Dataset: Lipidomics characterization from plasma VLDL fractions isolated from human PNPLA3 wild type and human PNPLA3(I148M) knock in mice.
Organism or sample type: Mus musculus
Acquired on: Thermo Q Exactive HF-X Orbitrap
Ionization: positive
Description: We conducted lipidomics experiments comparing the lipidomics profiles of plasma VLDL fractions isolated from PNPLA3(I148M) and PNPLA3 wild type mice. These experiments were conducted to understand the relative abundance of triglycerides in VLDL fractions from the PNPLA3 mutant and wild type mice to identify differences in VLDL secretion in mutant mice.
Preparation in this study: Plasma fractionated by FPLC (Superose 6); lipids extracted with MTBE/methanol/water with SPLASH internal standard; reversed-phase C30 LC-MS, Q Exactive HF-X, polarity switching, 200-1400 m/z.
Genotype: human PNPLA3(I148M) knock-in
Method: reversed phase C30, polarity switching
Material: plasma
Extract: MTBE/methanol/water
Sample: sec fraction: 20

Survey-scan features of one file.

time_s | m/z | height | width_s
1442 | 740.7013 | 1.7e5 | 8
1442 | 359.1674 | 3.9e5 | 245
1442 | 215.1755 | 2.3e5 | 80
1442 | 378.3208 | 1.9e5 | 30
1444 | 283.2243 | 3.5e5 | 151
1444 | 993.0683 | 2.7e5 | 146
1444 | 739.7046 | 1.7e5 | 5
1444 | 440.3138 | 1.7e5 | 12
1444 | 217.1197 | 1.6e5 | 65
1444 | 293.1720 | 1.6e5 | 11
1444 | 222.1713 | 1.5e5 | 24
1444 | 414.2696 | 1.2e5 | 8
1445 | 432.2804 | 1.7e5 | 32
1445 | 969.8891 | 1.6e5 | 14
1445 | 271.1764 | 1.4e5 | 36
1445 | 275.1465 | 1.4e5 | 5
1445 | 212.1395 | 1.4e5 | 8
1446 | 496.3848 | 1.8e5 | 19
1446 | 218.1081 | 1.5e5 | 17
1446 | 228.1457 | 1.4e5 | 8
1446 | 420.3318 | 1.4e5 | 35
1447 | 288.2532 | 1.7e5 | 31
1447 | 215.1390 | 1.6e5 | 11
1447 | 801.4946 | 1.5e5 | 16
1448 | 229.1047 | 2.2e5 | 18
1448 | 974.9487 | 2.2e5 | 5
1448 | 261.1961 | 1.8e5 | 30
1448 | 509.4749 | 1.5e5 | 13
1448 | 305.1574 | 1.5e5 | 10
1448 | 357.1517 | 1.4e5 | 17
1448 | 339.2138 | 1.4e5 | 10
1448 | 257.0703 | 1.3e5 | 4
1449 | 1050.1341 | 1.6e5 | 13
1449 | 335.9782 | 1.4e5 | 19
1449 | 252.1451 | 1.2e5 | 6
1449 | 740.5777 | 2.7e5 | 141
1449 | 213.1710 | 1.9e5 | 32
1449 | 222.1348 | 1.9e5 | 23
1449 | 240.1531 | 1.6e5 | 18
1449 | 258.1561 | 1.6e5 | 16
1449 | 757.6935 | 1.3e5 | 11
1449 | 303.2541 | 1.3e5 | 16
1450 | 224.9008 | 1.7e5 | 48
1452 | 547.2890 | 1.6e5 | 10
1452 | 429.3188 | 1.4e5 | 9
1452 | 293.2085 | 1.4e5 | 27
1452 | 226.1550 | 1.3e5 | 12
1453 | 830.7097 | 1.7e5 | 24
1453 | 571.4615 | 1.7e5 | 26
1453 | 739.7039 | 1.5e5 | 8
1453 | 201.1234 | 1.5e5 | 11
1454 | 279.1574 | 1.7e5 | 25
1454 | 259.1518 | 1.5e5 | 7
1454 | 295.1513 | 1.5e5 | 7
1454 | 549.4821 | 1.3e5 | 7
1455 | 1007.8642 | 4.3e5 | 147
1455 | 1098.0893 | 3.1e5 | 123
1455 | 294.1550 | 2.1e5 | 68
1455 | 743.6779 | 1.4e5 | 7
1455 | 310.1122 | 1.3e5 | 4
1455 | 323.2442 | 1.3e5 | 6
1455 | 214.2166 | 1.2e5 | 10
1456 | 350.2663 | 4.2e5 | 146
1456 | 343.2241 | 2.7e5 | 155
1456 | 325.2597 | 1.6e5 | 17
1456 | 311.2078 | 1.5e5 | 10
1456 | 279.1438 | 2.1e5 | 153
1456 | 249.1330 | 1.9e5 | 71
1456 | 362.9262 | 1.4e5 | 8
1456 | 1072.0639 | 1.3e5 | 11
1457 | 215.0791 | 4.6e5 | 148
1457 | 432.2382 | 2.1e5 | 126
1457 | 210.1043 | 1.5e5 | 4
1457 | 689.6429 | 1.4e5 | 9
1458 | 948.9313 | 2.8e5 | 10
1458 | 277.2020 | 1.8e5 | 5
1458 | 263.1865 | 1.7e5 | 14
1458 | 261.1961 | 1.7e5 | 8
1458 | 230.1751 | 1.5e5 | 6
1458 | 210.1795 | 1.1e5 | 7
1459 | 990.8659 | 2.1e5 | 115
1459 | 271.1764 | 1.5e5 | 21
1459 | 276.1567 | 1.4e5 | 11
1459 | 257.0705 | 1.3e5 | 8
1461 | 308.2431 | 2.4e5 | 146
1461 | 524.3675 | 1.8e5 | 35
1461 | 1071.9403 | 1.5e5 | 17
1461 | 937.0054 | 1.3e5 | 13
1462 | 232.1654 | 1.5e5 | 10
1462 | 245.1607 | 1.4e5 | 6
1463 | 207.0851 | 3.8e5 | 152
1463 | 533.5408 | 2.0e5 | 20
1463 | 272.1856 | 1.9e5 | 56
1463 | 479.4060 | 1.4e5 | 9
1463 | 353.2295 | 1.1e5 | 7
1463 | 279.1063 | 3.8e5 | 219
1463 | 278.2689 | 2.0e5 | 18
1463 | 211.0965 | 1.4e5 | 14
1463 | 420.3465 | 1.4e5 | 9
1463 | 600.4688 | 1.3e5 | 10
1463 | 444.1864 | 1.3e5 | 6
1464 | 551.2407 | 3.3e5 | 146
1464 | 286.2376 | 2.0e5 | 138
1464 | 658.5105 | 1.9e5 | 98
1464 | 769.6930 | 1.8e5 | 28
1464 | 329.1569 | 1.8e5 | 86
1464 | 466.3756 | 1.7e5 | 21
1464 | 735.6382 | 1.6e5 | 13
1464 | 218.1081 | 1.5e5 | 14
1464 | 815.7172 | 1.4e5 | 8
1464 | 1155.1552 | 1.3e5 | 9
1465 | 725.6878 | 1.8e5 | 52
1465 | 798.7206 | 1.8e5 | 4
1465 | 757.6931 | 1.6e5 | 19
1465 | 740.7014 | 1.5e5 | 4
1466 | 320.2558 | 1.6e5 | 18
1467 | 214.1801 | 1.8e5 | 61
1467 | 430.3641 | 1.6e5 | 15
1467 | 273.1312 | 1.6e5 | 9
1467 | 252.1451 | 1.5e5 | 13
1467 | 270.1559 | 1.2e5 | 4
1468 | 1154.1529 | 1.9e5 | 20
1468 | 367.1708 | 1.6e5 | 14
1468 | 447.3452 | 1.4e5 | 8
1468 | 440.3140 | 1.3e5 | 5
1469 | 453.3252 | 1.6e5 | 38
1469 | 689.6443 | 1.4e5 | 8
1469 | 392.2878 | 1.3e5 | 15
1469 | 232.1656 | 1.3e5 | 9
1470 | 751.6328 | 2.6e5 | 147
1470 | 311.2556 | 2.2e5 | 50
1470 | 477.4785 | 1.8e5 | 21
1470 | 381.3403 | 1.6e5 | 42
1470 | 258.1560 | 1.6e5 | 22
1470 | 230.1752 | 1.3e5 | 11
1471 | 283.0802 | 3.5e5 | 195
1471 | 452.3580 | 1.9e5 | 106
1471 | 339.2138 | 1.7e5 | 18
1471 | 254.1610 | 1.7e5 | 45
1471 | 966.0407 | 1.6e5 | 17
1471 | 549.4824 | 1.5e5 | 8
1471 | 537.5062 | 1.5e5 | 16
1471 | 263.1114 | 1.4e5 | 9
1472 | 340.3322 | 2.2e5 | 174
1472 | 321.1666 | 1.7e5 | 26
1472 | 453.3983 | 1.7e5 | 7
1472 | 706.5939 | 1.5e5 | 16
1472 | 801.4950 | 1.3e5 | 7
1473 | 681.4843 | 2.3e5 | 47
1473 | 373.1831 | 2.1e5 | 148
1473 | 222.1348 | 1.8e5 | 12
1474 | 1050.1354 | 1.3e5 | 10
1475 | 338.2175 | 1.7e5 | 18
1475 | 281.1721 | 1.6e5 | 36
1475 | 279.1577 | 1.5e5 | 9
1475 | 294.1478 | 1.4e5 | 7
1475 | 420.3469 | 1.3e5 | 12
1476 | 791.6894 | 1.9e5 | 49
1476 | 233.1009 | 1.8e5 | 17
1476 | 224.1500 | 1.8e5 | 30
1476 | 1072.0646 | 1.5e5 | 10
1476 | 288.1301 | 1.4e5 | 14
1476 | 563.5341 | 1.4e5 | 9
1476 | 249.0958 | 1.2e5 | 12
1477 | 229.1048 | 1.7e5 | 17
1477 | 740.7009 | 1.7e5 | 10
1477 | 361.2328 | 1.2e5 | 5
1477 | 1154.1516 | 2.1e5 | 6
1477 | 408.3323 | 2.0e5 | 11
1477 | 686.4396 | 1.9e5 | 41
1477 | 335.2188 | 1.7e5 | 25
1477 | 341.2298 | 1.7e5 | 11
1477 | 830.7103 | 1.7e5 | 11
1477 | 739.7038 | 1.4e5 | 27
1477 | 365.1549 | 1.3e5 | 17
1477 | 263.1866 | 1.3e5 | 5
1477 | 365.2293 | 1.2e5 | 6
1478 | 287.1465 | 2.6e5 | 148
1478 | 261.1961 | 1.8e5 | 30
1478 | 245.1360 | 1.7e5 | 23
1478 | 280.2575 | 1.5e5 | 7
1478 | 243.1703 | 1.3e5 | 8
1479 | 270.1424 | 2.3e5 | 147
1479 | 277.2020 | 1.5e5 | 21
1480 | 213.1096 | 4.4e5 | 156
1480 | 466.3760 | 1.7e5 | 7
1480 | 325.2596 | 1.6e5 | 16
1480 | 296.1333 | 1.3e5 | 12
1480 | 252.1085 | 1.3e5 | 11
1480 | 499.4038 | 1.2e5 | 13
1481 | 1049.1304 | 2.3e5 | 44
1481 | 735.6381 | 2.0e5 | 47
1481 | 257.1143 | 1.5e5 | 10
1481 | 1183.1856 | 1.4e5 | 9
1482 | 432.2805 | 1.9e5 | 21
1482 | 378.3211 | 1.9e5 | 11
1482 | 276.1567 | 1.3e5 | 8
1482 | 302.2335 | 1.3e5 | 9
1483 | 875.7551 | 1.8e5 | 11
1483 | 218.1080 | 1.7e5 | 10
